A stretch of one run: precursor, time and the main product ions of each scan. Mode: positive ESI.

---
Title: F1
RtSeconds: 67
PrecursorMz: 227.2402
mz_values: [122.0252, 150.9277, 164.0873, 165.0536, 181.0816, 183.0398, 184.0100, 191.0519, 207.1093, 208.0367, 209.0082, 209.9487, 217.8658, 225.2729]
intensity_values: [0.03, 0.06, 0.05, 0.06, 0.05, 1.00, 0.09, 0.08, 0.11, 0.50, 0.33, 0.05, 0.03, 0.04]

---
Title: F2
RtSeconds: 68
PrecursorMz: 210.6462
mz_values: [104.9729, 109.0843, 122.0531, 123.0560, 133.0856, 135.1338, 148.9764, 166.9825, 176.9904, 179.1120, 189.0614, 190.9781, 192.0478, 194.9907]
intensity_values: [0.21, 0.07, 0.12, 0.21, 0.09, 0.07, 0.15, 0.19, 0.07, 0.09, 0.19, 1.00, 0.16, 0.12]

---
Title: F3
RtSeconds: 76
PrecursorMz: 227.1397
mz_values: [110.0791, 141.0508, 151.0016, 163.9319, 165.1680, 167.0867, 181.0278, 183.0146, 186.8692, 207.0269, 208.0738, 209.0986]
intensity_values: [0.02, 0.02, 0.04, 0.03, 0.02, 0.10, 0.03, 1.00, 0.03, 0.09, 0.20, 0.19]

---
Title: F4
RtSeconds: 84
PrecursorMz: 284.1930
mz_values: [247.1776, 263.9759, 265.2009, 265.9112, 266.8925, 281.8873]
intensity_values: [0.05, 0.11, 0.09, 1.00, 0.07, 0.04]

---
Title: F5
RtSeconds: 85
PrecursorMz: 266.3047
mz_values: [223.0357, 225.0690, 231.0784, 237.8711, 238.8924, 239.1304, 243.9474, 245.9220, 247.0393, 247.2794, 247.9671, 249.1734, 255.8118, 256.2860]
intensity_values: [0.17, 0.15, 0.22, 1.00, 0.38, 0.29, 0.18, 0.37, 0.80, 0.32, 0.43, 0.15, 0.31, 0.15]

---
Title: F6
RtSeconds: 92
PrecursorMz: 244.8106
mz_values: [102.9905, 104.1157, 120.0280, 135.0512, 153.0729, 183.1928, 185.1073, 197.1096, 200.0688, 215.0578, 217.0682, 225.9449, 226.8936, 228.8986]
intensity_values: [0.09, 0.09, 1.00, 0.15, 0.13, 0.11, 0.10, 0.12, 0.09, 0.17, 0.83, 0.13, 0.19, 0.10]

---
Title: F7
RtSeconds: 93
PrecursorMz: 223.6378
mz_values: [121.0809, 135.0842, 137.9282, 157.9593, 163.0038, 164.0404, 177.7933, 178.0503, 179.0810, 180.0415, 186.9194, 195.1179, 204.0299, 205.0992]
intensity_values: [0.33, 0.09, 0.10, 0.15, 0.28, 0.37, 0.16, 1.00, 0.15, 0.17, 0.21, 0.32, 0.12, 0.14]

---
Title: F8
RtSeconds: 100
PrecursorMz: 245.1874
mz_values: [120.0483, 121.0570, 172.0884, 179.0530, 183.0574, 184.1059, 185.1156, 187.2329, 197.1264, 214.9961, 217.0522, 224.8222, 225.1474, 226.9440]
intensity_values: [0.96, 0.11, 0.23, 0.13, 0.10, 0.14, 0.13, 0.15, 0.10, 0.23, 1.00, 0.20, 0.29, 0.23]

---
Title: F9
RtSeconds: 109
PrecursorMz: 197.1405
mz_values: [124.0703, 134.0528, 141.1194, 148.8970, 156.8342, 167.0489, 169.0955, 171.9527, 174.8968, 176.9893, 177.9054, 178.8040, 179.0155, 183.0836]
intensity_values: [0.60, 0.13, 0.42, 0.14, 0.19, 0.48, 1.00, 0.24, 0.17, 0.99, 0.12, 0.19, 0.40, 0.15]

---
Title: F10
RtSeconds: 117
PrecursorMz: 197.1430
mz_values: [135.0838, 137.1158, 141.1465, 154.8980, 156.8694, 164.9907, 173.0216, 173.8307, 176.8755, 177.0857, 177.9514, 179.0540, 180.2150, 184.9535]
intensity_values: [0.18, 0.21, 0.17, 0.36, 0.25, 0.16, 0.17, 0.31, 0.72, 0.22, 1.00, 0.35, 0.27, 0.18]

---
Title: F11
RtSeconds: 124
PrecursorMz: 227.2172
mz_values: [115.1466, 150.9765, 165.0375, 179.0593, 181.0135, 183.0167, 184.0993, 197.0704, 202.0573, 206.9410, 208.0035, 208.9189, 209.1896, 224.8344]
intensity_values: [0.03, 0.03, 0.09, 0.05, 0.03, 1.00, 0.12, 0.04, 0.03, 0.06, 0.07, 0.13, 0.06, 0.05]

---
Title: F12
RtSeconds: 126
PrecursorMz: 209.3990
mz_values: [103.1155, 122.9709, 135.0854, 137.0842, 148.1376, 148.9879, 149.1180, 163.0205, 165.0967, 177.0007, 181.0694, 189.1505, 190.0425, 190.9648]
intensity_values: [0.45, 0.38, 0.33, 0.19, 0.27, 0.68, 0.14, 0.41, 0.40, 0.48, 0.35, 0.17, 0.23, 1.00]

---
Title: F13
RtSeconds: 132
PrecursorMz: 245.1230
mz_values: [120.0976, 122.1412, 135.1142, 154.0554, 160.0469, 181.0687, 184.0608, 185.0712, 187.1161, 209.1346, 215.0900, 217.0503, 224.9571, 226.0063]
intensity_values: [1.00, 0.07, 0.09, 0.20, 0.15, 0.06, 0.06, 0.08, 0.07, 0.10, 0.15, 0.87, 0.10, 0.27]

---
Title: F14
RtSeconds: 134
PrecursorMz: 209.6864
mz_values: [123.1546, 135.0778, 136.9905, 149.0124, 153.0216, 159.2090, 163.0822, 167.0857, 175.8663, 179.9892, 180.9015, 189.8565, 190.9829, 207.8347]
intensity_values: [0.27, 0.16, 0.16, 0.26, 0.17, 0.17, 0.80, 0.31, 0.15, 0.16, 0.19, 0.22, 1.00, 0.15]

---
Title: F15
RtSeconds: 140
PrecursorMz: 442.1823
mz_values: [387.9493, 405.0686, 405.9828, 406.9732, 407.9781, 423.0771, 423.9612, 424.9688, 426.0496]
intensity_values: [0.05, 0.03, 1.00, 0.23, 0.07, 0.04, 0.90, 0.21, 0.05]

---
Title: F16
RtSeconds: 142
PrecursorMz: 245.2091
mz_values: [120.1217, 130.1664, 132.0139, 168.9811, 173.0270, 185.1090, 186.2357, 197.0546, 215.0114, 216.0956, 217.1265, 227.0434, 228.0315, 241.8936]
intensity_values: [1.00, 0.26, 0.21, 0.15, 0.12, 0.13, 0.18, 0.18, 0.31, 0.14, 0.92, 0.29, 0.27, 0.14]

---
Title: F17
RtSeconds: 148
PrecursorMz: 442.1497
mz_values: [310.1608, 397.6823, 405.9861, 406.8970, 407.1906, 408.0303, 420.7879, 422.2040, 423.0487, 424.0186, 424.9042, 425.1657, 425.9400, 434.3034]
intensity_values: [0.10, 0.11, 0.70, 0.12, 0.12, 0.11, 0.17, 0.14, 0.28, 1.00, 0.24, 0.12, 0.18, 0.10]

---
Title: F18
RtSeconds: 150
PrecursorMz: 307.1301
mz_values: [121.0665, 263.9368, 267.0330, 278.2563, 281.8956, 283.9195, 284.7843, 285.2403, 286.2548, 287.0410, 287.2737, 288.1296, 289.1435, 291.8704]
intensity_values: [0.09, 0.09, 0.08, 0.14, 0.12, 1.00, 0.11, 0.11, 0.10, 0.21, 0.15, 0.25, 0.15, 0.12]

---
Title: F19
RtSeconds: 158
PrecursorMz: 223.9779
mz_values: [100.0578, 119.1310, 120.0470, 165.0249, 177.1446, 178.0531, 180.1176, 181.8112, 182.0909, 204.0094, 205.0814, 206.0158, 207.1160, 219.0525]
intensity_values: [0.50, 0.14, 0.13, 0.21, 0.15, 1.00, 0.15, 0.16, 0.49, 0.19, 0.48, 0.73, 0.27, 0.24]

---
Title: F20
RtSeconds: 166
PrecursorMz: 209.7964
mz_values: [123.0457, 135.0217, 165.0522, 167.0405, 176.0844, 177.0632, 181.1506, 189.8349, 191.0298, 208.1595]
intensity_values: [0.54, 0.23, 0.15, 0.13, 0.17, 0.17, 0.26, 0.29, 1.00, 0.16]

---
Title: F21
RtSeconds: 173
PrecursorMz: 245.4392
mz_values: [120.0466, 121.1369, 149.0843, 161.0737, 165.1157, 172.0172, 186.1403, 199.9444, 200.9903, 202.8777, 217.1177, 219.0034, 223.0174, 226.0098]
intensity_values: [1.00, 0.10, 0.11, 0.12, 0.14, 0.13, 0.18, 0.14, 0.10, 0.12, 0.72, 0.15, 0.12, 0.19]

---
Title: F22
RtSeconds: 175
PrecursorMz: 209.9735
mz_values: [122.9188, 125.0531, 131.0554, 133.0798, 134.9576, 149.1187, 162.9723, 180.9039, 189.9690, 190.9908, 192.0045, 192.9510, 193.9595, 209.9730]
intensity_values: [0.14, 0.13, 0.25, 0.17, 0.13, 0.13, 0.14, 0.19, 0.36, 1.00, 0.19, 0.29, 0.13, 0.24]

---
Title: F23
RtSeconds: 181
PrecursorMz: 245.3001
mz_values: [120.1194, 159.0676, 175.0916, 183.0398, 187.0533, 200.0515, 201.0896, 215.9904, 217.0207, 224.9979, 226.0400, 226.9584, 231.8971, 235.1470]
intensity_values: [1.00, 0.19, 0.09, 0.19, 0.14, 0.11, 0.15, 0.11, 0.54, 0.13, 0.18, 0.18, 0.13, 0.10]

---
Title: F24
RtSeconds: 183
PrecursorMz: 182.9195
mz_values: [123.1468, 135.0463, 135.8653, 136.0614, 139.0735, 141.0529, 141.9446, 150.8971, 154.1072, 159.9156, 162.8033, 163.8545, 164.1447, 169.9287]
intensity_values: [0.12, 0.16, 0.13, 0.10, 0.77, 0.14, 0.59, 0.16, 0.16, 0.28, 0.10, 1.00, 0.12, 0.40]

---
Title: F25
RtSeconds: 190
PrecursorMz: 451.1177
mz_values: [211.8697, 306.1081, 316.0663, 334.1497, 335.0776, 344.9908, 362.0667, 405.2033, 432.0801, 433.2019, 434.1469, 434.6889, 441.9774, 448.0246]
intensity_values: [0.03, 0.06, 0.16, 0.03, 0.03, 0.03, 0.06, 0.05, 0.07, 1.00, 0.23, 0.03, 0.04, 0.03]

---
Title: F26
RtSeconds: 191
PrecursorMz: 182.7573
mz_values: [111.0837, 126.9280, 135.0841, 138.1153, 139.0590, 140.0217, 141.9142, 157.9193, 163.0642, 163.8182, 175.8654, 180.8654]
intensity_values: [0.21, 0.19, 0.41, 0.19, 0.42, 0.33, 0.87, 0.43, 1.00, 0.20, 0.19, 0.26]

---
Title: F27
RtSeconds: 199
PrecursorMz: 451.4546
mz_values: [306.0890, 316.0713, 316.2282, 334.0836, 344.0880, 362.0759, 404.7570, 405.8824, 411.9568, 415.1640, 432.0711, 433.1568, 434.1030, 435.0759]
intensity_values: [0.03, 0.17, 0.03, 0.04, 0.10, 0.03, 0.03, 0.03, 0.03, 0.05, 0.09, 1.00, 0.24, 0.05]

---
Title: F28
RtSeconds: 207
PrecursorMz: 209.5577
mz_values: [125.0843, 133.0036, 135.0081, 139.0506, 148.9247, 149.1015, 151.0474, 167.0534, 189.8683, 190.0605, 191.0636, 191.9009, 192.9326, 207.8345]
intensity_values: [0.31, 0.19, 0.12, 0.36, 0.12, 0.11, 0.13, 0.28, 0.23, 0.12, 1.00, 0.12, 0.15, 0.11]

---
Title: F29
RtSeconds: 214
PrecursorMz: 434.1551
mz_values: [142.0575, 218.1270, 220.9871, 249.0682, 331.0624, 354.0637, 386.1438, 388.1054, 389.0947, 398.0606, 414.1675, 415.0150, 416.1263, 417.1198]
intensity_values: [0.27, 0.55, 0.18, 0.99, 0.17, 0.15, 0.17, 0.67, 0.29, 0.19, 0.25, 0.29, 1.00, 0.58]

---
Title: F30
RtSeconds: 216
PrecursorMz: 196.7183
mz_values: [149.0527, 153.0220, 153.9591, 163.0681, 165.0089, 172.8966, 177.0568, 177.8793, 178.1422, 181.0217, 195.1151]
intensity_values: [0.18, 1.00, 0.20, 0.14, 0.49, 0.19, 0.84, 0.95, 0.53, 0.24, 0.23]

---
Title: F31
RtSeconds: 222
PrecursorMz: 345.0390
mz_values: [169.0325, 313.0695, 314.0610, 325.9832, 327.0970, 328.0532]
intensity_values: [0.18, 1.00, 0.16, 0.04, 0.15, 0.04]

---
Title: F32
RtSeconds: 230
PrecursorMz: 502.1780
mz_values: [442.0105, 448.0446, 450.9964, 452.9959, 457.0122, 458.9912, 465.9930, 469.0068, 470.0175, 482.0181, 483.9993, 484.9951, 486.9823, 487.9474]
intensity_values: [0.06, 0.06, 0.10, 0.06, 0.13, 0.17, 0.14, 0.58, 0.20, 0.06, 1.00, 0.27, 0.87, 0.29]

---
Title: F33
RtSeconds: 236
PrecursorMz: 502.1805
mz_values: [440.9884, 447.9547, 450.9834, 453.9471, 456.9385, 458.9751, 466.0056, 468.9827, 469.9669, 483.9708, 485.0077, 485.9774, 486.9633, 487.9915]
intensity_values: [0.05, 0.05, 0.06, 0.05, 0.08, 0.14, 0.14, 0.43, 0.16, 1.00, 0.27, 0.06, 0.65, 0.16]

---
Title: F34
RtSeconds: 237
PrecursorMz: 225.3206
mz_values: [109.0580, 118.9594, 133.0532, 136.0218, 139.1250, 151.1156, 170.9903, 179.0796, 179.9592, 188.9593, 204.9750, 206.0309, 206.9950, 207.9861]
intensity_values: [0.09, 0.11, 0.05, 0.06, 0.06, 0.06, 0.08, 0.33, 0.05, 0.08, 0.12, 0.31, 1.00, 0.19]

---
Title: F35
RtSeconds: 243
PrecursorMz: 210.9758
mz_values: [114.1469, 122.9748, 126.9277, 128.0843, 138.1189, 163.2092, 166.1605, 169.2083, 181.0719, 183.1279, 190.9624, 191.1209, 193.0518, 194.0325]
intensity_values: [0.10, 0.31, 0.08, 0.14, 0.54, 0.11, 0.24, 0.09, 0.18, 1.00, 0.14, 0.11, 0.19, 0.32]

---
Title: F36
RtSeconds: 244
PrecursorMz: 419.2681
mz_values: [165.0260, 256.0638, 274.0584, 275.0750, 292.0786, 292.9943, 391.1750, 401.1077, 402.1232]
intensity_values: [0.10, 0.05, 0.21, 0.05, 0.28, 0.02, 0.10, 1.00, 0.19]

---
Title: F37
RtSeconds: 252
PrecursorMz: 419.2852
mz_values: [165.0507, 236.0197, 274.0699, 292.0916, 357.9784, 369.1335, 384.0153, 386.0929, 391.1992, 399.2287, 399.9902, 400.1571, 401.1390, 402.1407]
intensity_values: [0.05, 0.03, 0.23, 0.20, 0.03, 0.04, 0.03, 0.03, 0.06, 0.03, 0.05, 0.04, 1.00, 0.17]

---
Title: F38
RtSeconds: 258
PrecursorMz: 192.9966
mz_values: [100.0453, 107.0000, 135.0829, 162.9923, 164.0524, 173.1399, 173.8535, 175.9284, 176.9895, 180.1516, 185.8969]
intensity_values: [0.45, 0.02, 0.18, 0.72, 0.31, 0.94, 0.04, 0.64, 0.42, 1.00, 1.00]

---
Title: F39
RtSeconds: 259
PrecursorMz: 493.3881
mz_values: [231.0278, 249.0891, 293.0459, 311.0776, 316.0423, 339.0224, 344.0626, 358.0950, 359.0726, 376.1022, 404.0634, 473.9842, 475.1552, 476.1794]
intensity_values: [0.10, 0.10, 0.18, 0.12, 0.13, 0.16, 0.09, 0.65, 0.11, 0.23, 0.13, 0.12, 1.00, 0.22]

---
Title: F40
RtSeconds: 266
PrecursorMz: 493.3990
mz_values: [231.0638, 249.0368, 259.0233, 344.0519, 348.1239, 358.1206, 359.0871, 362.1091, 376.0839, 404.0840, 405.0319, 474.0534, 475.1784, 476.1617]
intensity_values: [0.07, 0.04, 0.20, 0.15, 0.05, 0.51, 0.07, 0.05, 0.12, 0.32, 0.04, 0.07, 1.00, 0.27]

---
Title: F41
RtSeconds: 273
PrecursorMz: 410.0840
mz_values: [373.9693, 375.0618, 390.0098, 391.0614, 391.9993, 393.0026, 393.9875]
intensity_values: [0.14, 0.04, 0.04, 0.06, 1.00, 0.19, 0.05]

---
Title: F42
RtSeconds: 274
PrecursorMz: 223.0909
mz_values: [118.9939, 122.0946, 135.0223, 152.9283, 159.0508, 163.0086, 177.0219, 178.0796, 179.9355, 181.0525, 192.9562, 203.0284, 205.0281, 206.0844]
intensity_values: [0.69, 0.73, 0.20, 0.19, 0.44, 0.43, 0.23, 0.75, 0.60, 0.28, 1.00, 0.38, 0.37, 0.69]

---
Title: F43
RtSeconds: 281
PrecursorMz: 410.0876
mz_values: [190.0208, 283.1319, 289.0536, 349.0637, 351.0530, 371.9274, 385.9405, 386.7868, 390.0777, 391.0783, 392.0157, 393.0773, 400.3499, 408.0522]
intensity_values: [0.24, 0.59, 0.19, 0.16, 0.15, 0.15, 0.28, 0.19, 0.59, 0.69, 1.00, 0.41, 0.16, 0.23]

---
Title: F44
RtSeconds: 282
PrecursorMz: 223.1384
mz_values: [132.0842, 163.1135, 166.0949, 174.9042, 177.1190, 177.9589, 178.1164, 178.9427, 184.8970, 191.9595, 194.0064, 195.9531, 203.0301, 212.2096]
intensity_values: [0.42, 0.55, 0.37, 0.64, 0.47, 0.71, 0.45, 0.46, 0.40, 0.48, 0.54, 0.57, 1.00, 0.44]

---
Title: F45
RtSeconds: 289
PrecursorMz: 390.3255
mz_values: [239.9241, 240.9330, 264.1143, 292.0390, 346.1022, 347.0676, 348.0973, 360.1124, 362.1134, 363.0859, 372.0729, 374.1262, 375.1480, 376.0995]
intensity_values: [0.08, 0.04, 0.04, 0.07, 0.06, 0.88, 0.23, 0.05, 1.00, 0.17, 0.07, 0.04, 0.11, 0.04]

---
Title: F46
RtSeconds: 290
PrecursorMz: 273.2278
mz_values: [153.1066, 210.1417, 212.0762, 227.1320, 229.0522, 230.9357, 235.0809, 238.9668, 243.0092, 245.0284, 252.9666, 253.1484, 254.1363, 255.0408]
intensity_values: [0.53, 0.39, 0.34, 0.42, 0.50, 0.32, 0.37, 0.29, 0.34, 0.33, 1.00, 0.70, 0.92, 0.93]

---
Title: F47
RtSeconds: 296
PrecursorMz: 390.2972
mz_values: [221.1158, 263.1729, 299.0973, 343.9641, 347.1165, 361.1336, 362.1219, 363.1114, 366.7067, 370.2108, 371.0546, 372.0883, 373.1263, 375.0078]
intensity_values: [0.23, 0.21, 0.18, 0.14, 0.59, 0.18, 0.65, 0.13, 0.13, 0.21, 0.87, 1.00, 0.29, 0.18]

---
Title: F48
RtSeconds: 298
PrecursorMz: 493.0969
mz_values: [153.0629, 231.0597, 259.0775, 348.1195, 358.1012, 359.0966, 376.0834, 404.0892, 456.2043, 459.1515, 473.1546, 474.1295, 475.1673, 476.1428]
intensity_values: [0.06, 0.04, 0.04, 0.04, 1.00, 0.12, 0.09, 0.09, 0.03, 0.04, 0.13, 0.16, 0.48, 0.12]

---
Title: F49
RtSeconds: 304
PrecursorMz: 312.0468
mz_values: [117.0788, 143.0455, 145.0556, 163.0372, 165.0052, 177.0211, 188.0799, 199.0854, 218.0284, 268.0634, 291.9641, 293.1579, 294.0900, 295.0132]
intensity_values: [0.19, 0.16, 1.00, 0.29, 0.29, 0.99, 0.33, 0.12, 0.17, 0.20, 0.17, 0.14, 0.29, 0.23]

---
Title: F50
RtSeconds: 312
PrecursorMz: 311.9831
mz_values: [145.0272, 148.0474, 163.0256, 164.0233, 164.9834, 176.9955, 188.1249, 249.9681, 265.1350, 266.0455, 281.9304, 292.0610, 293.0688, 294.0713]
intensity_values: [0.42, 0.23, 0.56, 0.33, 0.48, 0.64, 0.25, 0.31, 0.22, 0.21, 0.24, 0.40, 1.00, 0.36]

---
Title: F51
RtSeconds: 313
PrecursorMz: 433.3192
mz_values: [195.1567, 196.1436, 223.1078, 224.1172, 251.0861, 252.0383, 269.1375, 397.1091, 413.0867, 414.1198, 415.1488, 416.1238, 417.1966]
intensity_values: [0.44, 0.06, 1.00, 0.12, 0.37, 0.07, 0.02, 0.06, 0.08, 0.03, 0.16, 0.07, 0.02]

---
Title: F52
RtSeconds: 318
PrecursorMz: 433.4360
mz_values: [195.1151, 223.0999, 224.1397, 225.0988, 251.0991, 252.0975, 269.0993, 307.0134, 397.1271, 399.0957, 414.0767, 415.0976, 416.1999, 417.0043]
intensity_values: [0.49, 1.00, 0.09, 0.04, 0.41, 0.12, 0.04, 0.04, 0.10, 0.03, 0.05, 0.20, 0.08, 0.04]

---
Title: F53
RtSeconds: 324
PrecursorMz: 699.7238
mz_values: [649.9059, 662.0994, 664.1523, 667.8961, 668.9573, 679.2180, 679.8889, 680.3075, 680.8932, 681.2125, 681.8558, 682.1961, 682.8125, 689.7857]
intensity_values: [0.06, 0.04, 0.05, 0.07, 0.04, 0.06, 0.91, 0.07, 0.27, 0.06, 1.00, 0.09, 0.20, 0.03]

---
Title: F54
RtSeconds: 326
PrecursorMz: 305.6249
mz_values: [175.0754, 217.0844, 240.8783, 259.1206, 261.0054, 263.1372, 269.2178, 274.9269, 276.0067, 276.9647, 280.8093, 286.0804, 287.0503, 287.9449]
intensity_values: [0.05, 0.04, 0.07, 0.07, 0.06, 0.04, 0.04, 1.00, 0.09, 0.10, 0.04, 0.15, 0.15, 0.05]

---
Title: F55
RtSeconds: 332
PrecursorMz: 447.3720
mz_values: [181.1854, 209.1501, 210.2085, 237.1277, 238.1298, 265.0767, 266.1038, 411.1164, 429.1647, 430.1613]
intensity_values: [0.04, 0.27, 0.05, 1.00, 0.14, 0.29, 0.04, 0.05, 0.14, 0.03]

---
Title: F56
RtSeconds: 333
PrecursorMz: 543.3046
mz_values: [210.0345, 338.0743, 398.0982, 399.1401, 400.0804, 483.1310, 484.1245, 498.0342, 502.0985, 524.1121, 525.1007, 526.0438, 526.2805, 535.0400]
intensity_values: [0.04, 0.18, 1.00, 0.15, 0.03, 0.08, 0.03, 0.03, 0.03, 0.12, 0.08, 0.04, 0.03, 0.04]

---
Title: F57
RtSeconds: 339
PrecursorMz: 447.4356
mz_values: [209.1422, 237.1570, 238.1728, 265.1663, 283.0358, 334.0320, 385.1529, 403.1419, 411.1500, 413.0848, 428.1555, 429.1693, 430.1306, 431.0442]
intensity_values: [0.23, 1.00, 0.14, 0.29, 0.05, 0.06, 0.33, 0.08, 0.12, 0.04, 0.24, 0.30, 0.21, 0.12]

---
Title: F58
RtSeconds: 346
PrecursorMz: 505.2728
mz_values: [290.9779, 317.9892, 319.0469, 319.9999, 360.0244, 378.0178, 379.0262, 380.0243, 418.0939, 420.0258, 478.0586, 486.1593, 487.1620, 488.1683]
intensity_values: [0.06, 0.27, 0.06, 0.19, 0.12, 1.00, 0.14, 0.33, 0.12, 0.09, 0.08, 0.06, 0.13, 0.05]

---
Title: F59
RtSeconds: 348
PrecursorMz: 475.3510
mz_values: [223.0295, 227.1036, 237.1089, 245.1177, 251.0773, 411.0790, 415.0756, 416.1136, 439.1230, 447.2967, 456.1269, 457.1447, 458.1178, 459.2019]
intensity_values: [0.18, 0.20, 0.14, 0.15, 0.12, 0.12, 0.15, 0.12, 0.17, 0.11, 0.43, 1.00, 0.44, 0.11]

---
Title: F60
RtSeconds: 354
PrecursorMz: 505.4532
mz_values: [318.0032, 319.9678, 351.0164, 359.9863, 378.0096, 378.9984, 380.0078, 418.0060, 459.1448, 477.1943, 478.0238, 486.0750, 487.1774, 488.1805]
intensity_values: [0.24, 0.07, 0.07, 0.13, 1.00, 0.15, 0.37, 0.08, 0.05, 0.17, 0.09, 0.05, 0.17, 0.05]

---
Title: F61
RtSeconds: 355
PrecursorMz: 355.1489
mz_values: [160.0712, 301.0366, 307.1136, 312.0773, 317.0093, 318.0821, 319.0410, 320.0547, 335.0353, 336.1973, 337.0790, 338.0588]
intensity_values: [0.03, 0.05, 0.03, 0.02, 0.08, 0.02, 0.49, 0.13, 0.13, 0.08, 1.00, 0.19]

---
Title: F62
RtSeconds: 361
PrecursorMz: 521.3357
mz_values: [358.0858, 359.0782, 376.0522, 443.1652, 475.1894, 476.2156, 502.1683, 502.7155, 503.1208, 503.6582, 504.1453]
intensity_values: [0.14, 0.05, 0.02, 0.04, 0.05, 0.03, 0.04, 0.04, 1.00, 0.03, 0.22]

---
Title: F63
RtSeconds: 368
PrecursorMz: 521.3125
mz_values: [358.0499, 359.1038, 390.1382, 391.1456, 443.0785, 444.1467, 475.2287, 476.2011, 501.8602, 502.1451, 502.3823, 503.1180, 504.1289, 505.0857]
intensity_values: [0.12, 0.05, 0.06, 0.04, 0.05, 0.04, 0.08, 0.05, 0.04, 0.10, 0.05, 1.00, 0.27, 0.07]

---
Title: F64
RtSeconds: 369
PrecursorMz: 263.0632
mz_values: [146.9745, 173.0460, 177.1736, 185.0220, 187.0147, 202.9609, 204.0443, 212.9955, 219.0276, 233.1760, 233.9964, 243.0751, 244.1322, 245.1119]
intensity_values: [0.08, 0.11, 0.10, 0.09, 0.10, 1.00, 0.08, 0.09, 0.14, 0.11, 0.19, 0.36, 0.19, 0.21]

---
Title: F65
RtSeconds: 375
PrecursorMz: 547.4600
mz_values: [232.9299, 234.9149, 292.9689, 294.9552, 300.0104, 360.0019, 361.0347, 361.9844, 420.0209, 421.0450, 422.0093, 460.0245, 462.0413, 528.2302]
intensity_values: [0.07, 0.04, 0.05, 0.03, 0.03, 0.23, 0.05, 0.11, 1.00, 0.17, 0.34, 0.10, 0.04, 0.04]

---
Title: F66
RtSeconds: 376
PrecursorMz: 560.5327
mz_values: [195.1130, 223.1242, 224.0881, 251.0767, 492.1735, 495.1855, 515.1184, 522.9447, 524.2296, 525.2153, 541.1670, 542.1826, 542.3246, 543.1581]
intensity_values: [0.26, 0.40, 0.04, 0.19, 0.06, 0.04, 0.16, 0.05, 0.40, 0.14, 0.21, 1.00, 0.09, 0.35]

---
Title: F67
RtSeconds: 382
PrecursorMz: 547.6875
mz_values: [232.8989, 234.9335, 292.9323, 294.9564, 300.0097, 332.9136, 360.0160, 361.0854, 362.0346, 420.0163, 421.0274, 422.0188, 460.0284, 462.0239]
intensity_values: [0.06, 0.04, 0.05, 0.04, 0.04, 0.03, 0.21, 0.03, 0.11, 1.00, 0.13, 0.51, 0.08, 0.04]

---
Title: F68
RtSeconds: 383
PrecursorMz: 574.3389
mz_values: [181.1311, 209.1713, 210.1560, 237.1102, 238.1083, 265.1224, 398.1220, 429.1113, 510.2094, 538.1714, 539.1871, 555.0386, 556.1755, 557.2439]
intensity_values: [0.05, 0.29, 0.06, 1.00, 0.15, 0.25, 0.05, 0.04, 0.06, 0.34, 0.12, 0.06, 0.95, 0.28]

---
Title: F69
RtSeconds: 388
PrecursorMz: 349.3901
mz_values: [263.0762, 288.9352, 290.0908, 303.0356, 304.0160, 305.1016, 319.0209, 321.0200, 330.1191, 330.9940, 332.0411, 332.9400]
intensity_values: [0.03, 0.12, 0.04, 1.00, 0.22, 0.02, 0.04, 0.10, 0.03, 0.50, 0.10, 0.02]

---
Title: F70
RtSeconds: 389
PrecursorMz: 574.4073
mz_values: [209.1320, 237.1398, 265.1408, 398.0469, 515.0768, 538.1660, 539.3148, 540.1885, 555.0198, 555.2379, 556.1825, 557.2211, 557.8887, 558.2026]
intensity_values: [0.35, 0.85, 0.18, 0.10, 0.08, 0.30, 0.13, 0.07, 0.18, 0.17, 1.00, 0.38, 0.08, 0.12]

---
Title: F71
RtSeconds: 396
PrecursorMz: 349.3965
mz_values: [263.0620, 288.9952, 290.0047, 303.0032, 304.0142, 306.1055, 313.9960, 315.0124, 321.0511, 329.1384, 330.1393, 331.1046, 332.0158, 333.0266]
intensity_values: [0.04, 0.13, 0.05, 0.15, 0.14, 0.03, 0.10, 0.22, 0.04, 0.07, 0.03, 0.13, 1.00, 0.34]

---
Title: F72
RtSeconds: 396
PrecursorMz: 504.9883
mz_values: [317.9936, 358.1273, 359.1990, 378.0203, 379.0195, 379.9965, 443.1646, 461.1372, 467.1728, 475.2265, 476.2737, 485.1853, 486.0758, 487.0565]
intensity_values: [0.27, 0.51, 0.13, 1.00, 0.13, 0.22, 0.19, 0.22, 0.13, 0.41, 0.15, 0.30, 0.36, 0.18]

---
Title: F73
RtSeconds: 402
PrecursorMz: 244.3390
mz_values: [100.0496, 119.9921, 131.0831, 143.0219, 160.1702, 173.0807, 183.0504, 214.1155, 215.0030, 223.0248, 225.0455, 226.1781, 229.1404, 242.8342]
intensity_values: [0.30, 0.32, 0.41, 0.34, 0.39, 0.49, 0.28, 0.27, 0.32, 0.77, 1.00, 0.27, 0.38, 0.36]

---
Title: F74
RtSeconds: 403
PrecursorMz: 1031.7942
mz_values: [359.9986, 420.0291, 421.0354, 460.0861, 547.0822, 548.0385]
intensity_values: [0.04, 0.17, 0.02, 0.02, 1.00, 0.20]

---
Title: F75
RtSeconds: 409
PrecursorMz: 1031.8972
mz_values: [360.0390, 420.0556, 460.0885, 547.0594, 548.0482, 549.0565]
intensity_values: [0.05, 0.19, 0.03, 1.00, 0.21, 0.03]

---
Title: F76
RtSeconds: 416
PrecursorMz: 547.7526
mz_values: [232.9461, 234.9317, 292.9629, 294.9697, 300.0898, 360.0032, 361.0303, 361.9496, 420.0441, 421.0478, 422.0227, 423.0203, 460.0320, 462.0563]
intensity_values: [0.12, 0.05, 0.11, 0.04, 0.04, 0.28, 0.04, 0.11, 1.00, 0.17, 0.43, 0.03, 0.11, 0.06]

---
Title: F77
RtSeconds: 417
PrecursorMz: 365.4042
mz_values: [302.9795, 318.1367, 319.0143, 319.9996, 320.9942, 328.9781, 333.9775, 334.9939, 337.0004, 346.1313, 347.0707, 348.0359]
intensity_values: [0.04, 0.03, 1.00, 0.23, 0.02, 0.04, 0.13, 0.02, 0.03, 0.02, 0.07, 0.03]

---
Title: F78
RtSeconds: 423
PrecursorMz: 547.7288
mz_values: [232.9339, 234.9017, 292.9486, 294.9120, 360.0127, 361.0560, 362.0560, 420.0381, 421.0393, 422.0112, 423.0751, 460.0428, 462.0108, 519.1992]
intensity_values: [0.06, 0.06, 0.08, 0.04, 0.26, 0.04, 0.07, 1.00, 0.20, 0.42, 0.04, 0.09, 0.04, 0.04]

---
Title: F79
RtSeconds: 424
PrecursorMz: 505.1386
mz_values: [317.9957, 320.0239, 353.0102, 358.1174, 359.0634, 360.0354, 362.0152, 378.0137, 379.0176, 380.0020, 443.1564, 461.1369, 475.1897, 488.2017]
intensity_values: [0.28, 0.12, 0.05, 0.56, 0.09, 0.12, 0.08, 1.00, 0.15, 0.44, 0.15, 0.07, 0.15, 0.05]

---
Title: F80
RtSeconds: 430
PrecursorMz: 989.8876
mz_values: [360.0219, 378.0131, 420.0667, 505.0653, 506.0663, 547.0836, 548.0576]
intensity_values: [0.06, 0.06, 0.16, 1.00, 0.21, 0.86, 0.18]

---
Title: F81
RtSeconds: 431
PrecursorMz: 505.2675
mz_values: [317.9865, 319.9933, 350.9908, 353.0603, 360.0489, 378.0101, 379.0029, 380.0034, 459.1931, 485.2527, 486.9520, 487.2693, 488.1927, 489.0899]
intensity_values: [0.47, 0.10, 0.11, 0.11, 0.21, 1.00, 0.16, 0.47, 0.09, 0.11, 0.17, 0.14, 0.13, 0.10]

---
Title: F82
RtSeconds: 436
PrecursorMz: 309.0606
mz_values: [121.1299, 137.0434, 147.1001, 159.0906, 181.1409, 213.1593, 227.0992, 237.1141, 255.1490, 273.1446, 274.1796, 289.1164, 291.1560, 292.1456]
intensity_values: [0.10, 0.18, 0.14, 0.10, 0.11, 0.09, 0.11, 0.20, 0.36, 1.00, 0.08, 0.11, 0.79, 0.12]

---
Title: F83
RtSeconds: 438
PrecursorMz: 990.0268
mz_values: [318.0093, 351.0357, 359.9669, 378.0129, 420.0452, 505.0832, 506.0611, 507.0287, 547.0557, 548.0452, 548.9674]
intensity_values: [0.03, 0.02, 0.02, 0.10, 0.11, 1.00, 0.16, 0.06, 0.62, 0.13, 0.02]

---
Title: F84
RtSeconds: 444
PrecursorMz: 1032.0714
mz_values: [360.0072, 420.0308, 460.0482, 547.0852, 548.0538, 549.0635]
intensity_values: [0.02, 0.15, 0.03, 1.00, 0.18, 0.11]

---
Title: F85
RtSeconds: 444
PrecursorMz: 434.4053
mz_values: [336.2062, 338.2869, 356.2205, 362.3129, 363.1595, 380.2354, 381.2879, 398.2247, 398.7394, 399.2641, 400.2839, 415.2261, 416.2718, 417.2612]
intensity_values: [0.07, 0.08, 0.05, 0.06, 0.04, 0.58, 0.22, 1.00, 0.04, 0.20, 0.03, 0.04, 0.21, 0.15]

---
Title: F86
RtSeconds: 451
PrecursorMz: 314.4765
mz_values: [121.1358, 135.1274, 163.0939, 233.2223, 234.2306, 250.2030, 251.2384, 252.2015, 268.2203, 269.2633, 270.3153, 296.2100, 297.2278]
intensity_values: [0.05, 0.03, 0.02, 0.06, 0.03, 0.63, 0.16, 0.03, 1.00, 0.14, 0.03, 0.86, 0.14]

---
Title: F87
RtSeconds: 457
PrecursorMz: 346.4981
mz_values: [282.2808, 310.2791, 311.2543, 328.2775, 329.2731]
intensity_values: [0.05, 0.15, 0.03, 1.00, 0.22]

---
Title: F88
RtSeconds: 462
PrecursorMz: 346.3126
mz_values: [280.2513, 282.2708, 298.2504, 310.2721, 311.3400, 326.2804, 327.2889, 328.2562, 329.2558]
intensity_values: [0.06, 0.05, 0.09, 0.10, 0.02, 0.25, 0.05, 1.00, 0.23]

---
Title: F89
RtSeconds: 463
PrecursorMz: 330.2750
mz_values: [241.1929, 266.2433, 267.2787, 268.2760, 284.2477, 285.2758, 294.1945, 295.2243, 310.2570, 312.2177, 313.2396]
intensity_values: [0.07, 0.43, 0.11, 0.03, 1.00, 0.15, 0.03, 0.02, 0.03, 0.38, 0.05]

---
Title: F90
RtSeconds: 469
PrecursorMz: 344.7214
mz_values: [241.1909, 245.2064, 280.2706, 281.2562, 282.3008, 291.2010, 298.2533, 299.2417, 308.2726, 309.2855, 310.2289, 326.2415, 327.2193, 328.2131]
intensity_values: [0.05, 0.02, 0.34, 0.11, 0.09, 0.05, 0.46, 0.09, 0.04, 0.05, 0.04, 1.00, 0.20, 0.04]

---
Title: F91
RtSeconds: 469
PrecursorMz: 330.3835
mz_values: [234.7718, 241.1827, 264.2764, 266.2515, 267.2620, 268.2103, 282.2825, 283.3086, 284.2512, 285.2508, 310.2493, 311.3135, 312.2169, 313.1870]
intensity_values: [0.03, 0.12, 0.04, 0.57, 0.10, 0.06, 0.22, 0.05, 1.00, 0.19, 0.21, 0.09, 0.51, 0.06]

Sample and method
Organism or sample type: Fungi
Mass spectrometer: amaZon X
Preparation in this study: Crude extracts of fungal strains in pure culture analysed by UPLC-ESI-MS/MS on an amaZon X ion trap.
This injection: setting: root endosphere isolate; method: UPLC-ESI-MS/MS, amaZon X; material: crude extract of pure fungal culture
Study: Metabolomics-based chemotaxonomy of root endophytic fungi - UPLC-ESI-MS/MS dataset
MassIVE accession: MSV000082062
